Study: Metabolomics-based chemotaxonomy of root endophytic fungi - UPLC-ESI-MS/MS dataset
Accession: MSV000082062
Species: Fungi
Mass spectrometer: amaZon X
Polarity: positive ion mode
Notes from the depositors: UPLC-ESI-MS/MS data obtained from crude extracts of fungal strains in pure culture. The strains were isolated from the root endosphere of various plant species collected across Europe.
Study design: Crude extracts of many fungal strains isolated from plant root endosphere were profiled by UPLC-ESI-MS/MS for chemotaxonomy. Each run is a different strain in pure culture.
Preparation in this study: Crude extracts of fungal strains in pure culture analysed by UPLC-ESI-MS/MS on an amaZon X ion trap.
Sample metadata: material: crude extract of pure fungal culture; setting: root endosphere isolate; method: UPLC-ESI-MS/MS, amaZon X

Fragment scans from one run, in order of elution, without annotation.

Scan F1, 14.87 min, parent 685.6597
mz = [196.0852,214.0288,405.1989,427.2559,445.1418,513.2981,514.3541,515.2997,527.1623,612.2810,639.5913,640.2684,641.2725,642.2538,667.3274,668.2932,669.2768]
rel_int = [10,4,2,3,3,12,4,3,2,3,3,100,37,4,6,29,11]

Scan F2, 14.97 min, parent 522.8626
mz = [256.0217,268.2515,270.3021,271.2886,279.2094,283.1246,296.2823,297.2859,298.3002,299.3091,310.3343,433.8995,441.3536,446.2407,464.5228,479.0800,489.3968,506.3015]
rel_int = [3,5,86,14,3,4,7,5,100,16,3,3,3,5,3,3,3,4]

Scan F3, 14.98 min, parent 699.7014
mz = [196.0794,210.1011,214.0620,228.0276,427.2084,441.1880,527.2839,541.2323,654.2715,655.2211,656.2423,682.3072]
rel_int = [7,10,4,3,2,3,2,3,100,32,3,5]

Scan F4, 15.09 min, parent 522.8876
mz = [270.2687,293.1633,296.2870,297.2489,298.3237,299.2431,350.2979,394.3166,451.2061,461.2355,482.1821,490.4326,493.3549,504.5185,505.1811,505.3496,506.1418,506.3624]
rel_int = [63,9,29,15,100,22,16,19,10,11,11,14,9,20,33,24,10,18]

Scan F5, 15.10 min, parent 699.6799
mz = [196.0695,210.0842,214.0594,541.2417,640.3087,654.3141,655.2769,656.2715,682.2934,683.3766]
rel_int = [6,13,4,3,2,100,32,8,5,3]

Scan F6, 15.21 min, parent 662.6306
mz = [218.0625,219.0894,236.0654,336.0825,337.1376,338.1242,354.1485,355.1210,449.1971,450.2134,467.1899,489.3021,549.2032,550.2073,551.2106,563.1261]
rel_int = [14,2,3,93,18,4,10,2,30,5,2,4,100,28,6,2]

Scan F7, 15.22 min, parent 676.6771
mz = [218.0367,232.1023,336.1129,337.1712,338.1602,350.1288,351.0929,352.0977,354.1296,368.1306,449.2310,463.2106,464.1315,549.2292,550.2296,563.2401,564.2433,565.2673]
rel_int = [13,6,92,19,3,52,8,4,9,6,17,25,7,44,14,100,30,6]

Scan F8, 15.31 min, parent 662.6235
mz = [218.0820,236.0945,336.0917,337.0665,338.0643,354.1064,405.1401,449.1673,450.0895,467.1720,549.2201,550.2041,551.2606]
rel_int = [15,3,79,19,9,10,2,36,2,5,100,25,5]

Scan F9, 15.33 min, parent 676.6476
mz = [218.0214,232.1518,336.1106,337.1193,350.1190,351.1451,354.1172,355.0194,368.0779,449.2058,450.1459,463.2303,464.1956,549.2343,550.2401,563.2264,564.1872,565.1788]
rel_int = [8,6,88,15,47,10,9,3,5,15,3,28,8,52,8,100,19,6]

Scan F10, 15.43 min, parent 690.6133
mz = [218.1109,232.0167,336.0974,337.1016,350.1237,351.1299,352.0706,354.1310,368.1209,463.2246,464.2122,477.2202,481.2066,563.2032,564.2072,565.2244,577.2379,578.2299]
rel_int = [5,10,43,7,76,23,5,7,9,17,5,9,5,100,18,4,52,12]

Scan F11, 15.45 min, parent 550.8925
mz = [296.1906,297.2988,298.2676,299.3525,339.2949,434.9907,440.3029,477.2093,492.1789,507.1417,534.4681,549.3033]
rel_int = [13,7,100,12,3,4,2,3,2,3,2,3]

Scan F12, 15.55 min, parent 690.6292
mz = [232.1050,336.1163,337.0635,350.1307,351.1292,352.0455,368.2057,463.2094,464.1960,477.2115,478.1627,516.2799,563.2200,564.2450,565.2340,577.1915,578.2157,579.1060]
rel_int = [9,34,10,93,20,4,8,28,5,10,4,16,100,21,5,51,12,6]

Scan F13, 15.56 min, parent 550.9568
mz = [213.1113,235.0532,296.3167,298.2714,299.2847,300.0534,337.1072,364.1497,409.2723,465.1566,493.3123,514.1754,517.3374,520.3085,532.3774,533.2585,534.2845,534.5576]
rel_int = [4,6,10,100,16,4,4,3,4,4,13,4,7,5,4,4,5,3]

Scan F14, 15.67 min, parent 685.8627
mz = [196.0364,197.1050,214.0836,405.1420,427.1586,515.3158,527.2148,612.2958,640.2687,641.2669,642.2982,668.2932,669.3328]
rel_int = [9,2,7,2,3,6,3,4,100,33,4,21,9]

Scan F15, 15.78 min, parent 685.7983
mz = [196.0083,196.9866,214.0192,427.1462,431.1263,444.8393,489.3607,527.1522,612.3620,640.2787,641.2806,642.1602,664.2760,667.8097,668.2911,669.2916]
rel_int = [10,2,5,5,6,3,5,6,3,100,50,6,2,3,11,11]

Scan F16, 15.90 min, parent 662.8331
mz = [218.0634,336.1015,337.1038,338.1548,354.0807,449.1911,450.2274,467.2126,495.1922,496.2518,549.2098,550.2362,551.2100,552.2696,607.2621,608.2722]
rel_int = [12,85,19,3,9,40,8,2,8,6,100,25,22,8,19,4]

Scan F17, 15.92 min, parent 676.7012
mz = [218.0793,232.0067,236.0440,336.1010,337.1078,350.1332,351.1315,354.0951,368.1676,449.1954,450.1256,463.1789,464.2350,549.2146,550.2313,563.2325,564.2071,565.1961]
rel_int = [14,7,4,100,14,52,10,11,3,15,3,25,5,50,10,91,26,5]

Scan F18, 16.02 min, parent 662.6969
mz = [218.0299,236.0185,336.1234,337.0914,338.1656,354.1510,449.1898,450.0427,450.2284,467.1528,477.1464,549.2206,550.2163,551.2264,607.2148]
rel_int = [12,4,90,16,3,7,34,4,3,3,2,100,23,7,4]

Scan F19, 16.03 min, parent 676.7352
mz = [218.0745,232.0579,236.0723,336.1046,337.0914,350.1140,351.1125,354.0895,368.1584,449.2312,450.1768,463.1971,464.2002,549.2032,550.2206,563.2250,564.2047,565.2256]
rel_int = [14,11,5,89,13,41,10,11,7,14,5,30,6,46,8,100,21,5]

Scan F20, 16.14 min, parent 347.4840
mz = [123.0410,123.9632,134.9306,149.1250,183.0216,265.9908,267.0616,275.1794,291.2092,304.2079,305.2718,310.9907,319.2046,328.1384,329.1638,330.2205,332.2611,333.1680]
rel_int = [100,9,6,7,6,9,13,10,6,20,9,6,7,7,13,11,73,6]

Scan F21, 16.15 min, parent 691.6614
mz = [218.0559,232.0003,250.1191,336.0953,337.1463,350.1172,351.1487,352.1544,354.1320,368.1298,463.2239,464.1968,477.2207,563.2285,564.2168,577.2399,578.2034,579.2391]
rel_int = [4,11,4,34,8,70,20,5,6,7,28,4,10,100,27,55,22,6]

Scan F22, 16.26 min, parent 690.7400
mz = [218.1127,232.0781,250.0989,336.1029,337.1018,350.1191,351.1313,368.1661,369.1461,463.1978,464.1891,477.2310,478.3208,563.2520,564.2488,565.2364,577.2273,578.1989]
rel_int = [5,10,3,40,8,90,15,12,4,26,5,14,4,100,26,5,55,10]

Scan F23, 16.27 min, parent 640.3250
mz = [186.0190,196.0783,197.0963,214.0675,215.0560,314.0866,399.1889,427.2268,428.0909,445.2414,527.2032,528.2338,553.2145,578.4465,612.3311,613.4665,620.2690,620.5391]
rel_int = [8,100,9,48,5,7,3,23,8,3,39,11,5,5,11,3,3,3]

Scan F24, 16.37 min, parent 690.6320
mz = [232.0569,250.0573,336.1194,337.1282,350.1396,351.0876,354.0890,368.1485,405.1578,463.2337,464.1924,477.2032,517.3630,563.2391,564.1978,577.2336,578.2347,579.2110]
rel_int = [13,5,38,13,86,18,5,10,5,33,5,11,11,100,21,51,13,5]

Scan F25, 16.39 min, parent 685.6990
mz = [196.0493,214.0054,427.1819,445.1613,527.2200,612.1121,640.2508,641.2507,642.2036,668.2928,669.3018]
rel_int = [10,5,4,2,3,2,100,32,3,14,6]

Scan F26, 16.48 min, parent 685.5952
mz = [196.0786,214.0708,427.2393,527.2906,640.2805,641.2714,642.3013,668.3282,669.2720]
rel_int = [8,6,3,4,100,34,5,18,5]

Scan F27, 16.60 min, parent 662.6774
mz = [218.0679,336.1292,337.0995,338.0536,354.1336,449.2023,450.2311,467.2251,549.2088,550.1959,551.2129]
rel_int = [12,84,18,2,11,35,8,3,100,28,6]

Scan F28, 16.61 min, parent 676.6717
mz = [218.0552,219.0452,232.1501,233.0724,336.1299,337.1052,350.1166,351.1765,354.1654,368.1227,449.1903,463.2229,464.2464,549.1945,550.2142,563.2067,564.2075,565.2028]
rel_int = [14,4,5,5,95,17,47,9,7,5,20,38,7,47,12,100,26,6]

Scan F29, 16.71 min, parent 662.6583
mz = [196.0730,218.0777,219.0474,236.0637,336.0828,337.1146,338.1135,354.1131,355.0780,449.2031,450.1798,549.2277,550.2084,551.2217]
rel_int = [3,13,4,4,88,15,5,12,2,30,7,100,28,6]

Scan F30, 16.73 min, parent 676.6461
mz = [218.0666,232.1308,336.1068,337.1348,350.0935,351.0728,352.0721,354.1281,368.1286,449.1970,450.2195,463.1771,464.1687,549.2174,550.2434,563.2167,564.2098,565.3000]
rel_int = [11,7,87,16,42,11,3,8,6,14,4,36,6,39,11,100,23,6]
